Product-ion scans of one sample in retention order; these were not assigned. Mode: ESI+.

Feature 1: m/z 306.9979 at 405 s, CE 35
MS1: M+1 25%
MAIN PEAKS (over 10%): 274.909 / 261.031 / 247.015 / 289.110 / 276.997 / 279.169
OTHER PEAKS (up to 10%): 143.185 / 144.158 / 266.010 / 130.132 / 218.279 / 251.115 / 232.845 / 241.855 / 201.077 / 157.124 / 271.195 / 125.033 / 243.041 / 228.968

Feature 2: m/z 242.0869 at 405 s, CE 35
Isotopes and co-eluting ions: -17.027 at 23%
MAIN PEAKS (over 10%): 223.983 / 224.907 / 206.890 / 188.991

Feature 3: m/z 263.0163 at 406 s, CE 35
MAIN PEAKS (over 10%): 245.019 / 226.984 / 228.050 / 185.142
OTHER PEAKS (up to 10%): 148.028 / 217.019 / 203.119 / 187.060 / 246.245 / 234.834 / 199.075 / 165.076

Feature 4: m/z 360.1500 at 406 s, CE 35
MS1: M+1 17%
MAIN PEAKS (over 10%): 324.919 / 342.960 / 342.133 / 295.756 / 288.807
OTHER PEAKS (up to 10%): 305.907 / 299.304 / 323.791 / 163.079 / 341.282 / 315.228 / 189.098 / 215.930 / 258.758 / 318.046 / 296.675 / 130.164 / 248.906 / 332.108 / 145.144 / 180.178 / 312.170 / 227.978 / 257.963 / 330.786 / 227.106 / 126.998 / 253.195

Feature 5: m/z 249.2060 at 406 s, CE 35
MAIN PEAKS (over 10%): 173.028 / 231.101 / 115.144 / 117.034
OTHER PEAKS (up to 10%): 101.063 / 205.033 / 148.122 / 221.068 / 203.050 / 231.922

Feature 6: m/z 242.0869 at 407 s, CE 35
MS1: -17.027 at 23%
MAIN PEAKS (over 10%): 224.034 / 224.992 / 206.938 / 188.942
OTHER PEAKS (up to 10%): 206.249

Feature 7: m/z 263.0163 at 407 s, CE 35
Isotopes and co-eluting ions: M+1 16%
MAIN PEAKS (over 10%): 244.989 / 227.121
OTHER PEAKS (up to 10%): 228.109 / 185.053 / 202.972 / 217.141 / 174.150 / 246.050 / 187.063 / 147.195

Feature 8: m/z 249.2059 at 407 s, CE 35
MAIN PEAKS (over 10%): 231.130 / 173.053 / 148.109 / 115.038 / 213.047 / 232.071 / 205.043
OTHER PEAKS (up to 10%): 189.141 / 117.113 / 203.111 / 220.994 / 185.133 / 170.104 / 193.089 / 100.928 / 205.893 / 240.276 / 217.261 / 223.095 / 130.159

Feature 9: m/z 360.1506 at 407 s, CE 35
MAIN PEAKS (over 10%): 342.278 / 324.974 / 324.305 / 343.025 / 351.030 / 189.143 / 306.727 / 328.336 / 345.011 / 341.422 / 313.866 / 329.692 / 262.108 / 288.889 / 299.975 / 254.954 / 309.055 / 276.724 / 322.691 / 136.091 / 282.348 / 331.374 / 297.921
OTHER PEAKS (up to 10%): 244.236 / 287.987 / 246.047 / 180.896 / 269.807

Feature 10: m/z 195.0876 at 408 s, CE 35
MAIN PEAKS (over 10%): 138.097 / 177.097
OTHER PEAKS (up to 10%): 149.106 / 167.161

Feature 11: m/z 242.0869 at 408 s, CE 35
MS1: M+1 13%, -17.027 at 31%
MAIN PEAKS (over 10%): 224.068 / 224.905 / 188.966

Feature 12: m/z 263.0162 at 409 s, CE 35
MAIN PEAKS (over 10%): 245.126 / 226.982 / 217.095 / 228.099
OTHER PEAKS (up to 10%): 147.157 / 130.159 / 203.074 / 185.097 / 148.164 / 174.137 / 199.194 / 209.214 / 253.734 / 246.209

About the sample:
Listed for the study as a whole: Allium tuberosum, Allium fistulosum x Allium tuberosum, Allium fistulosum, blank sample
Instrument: LTQ-FT (Thermo Fisher Scientific)
Sample: organism: Allium fistulosum x Allium tuberosum; cultivar: Nakamidori; tissue: leaf
Title: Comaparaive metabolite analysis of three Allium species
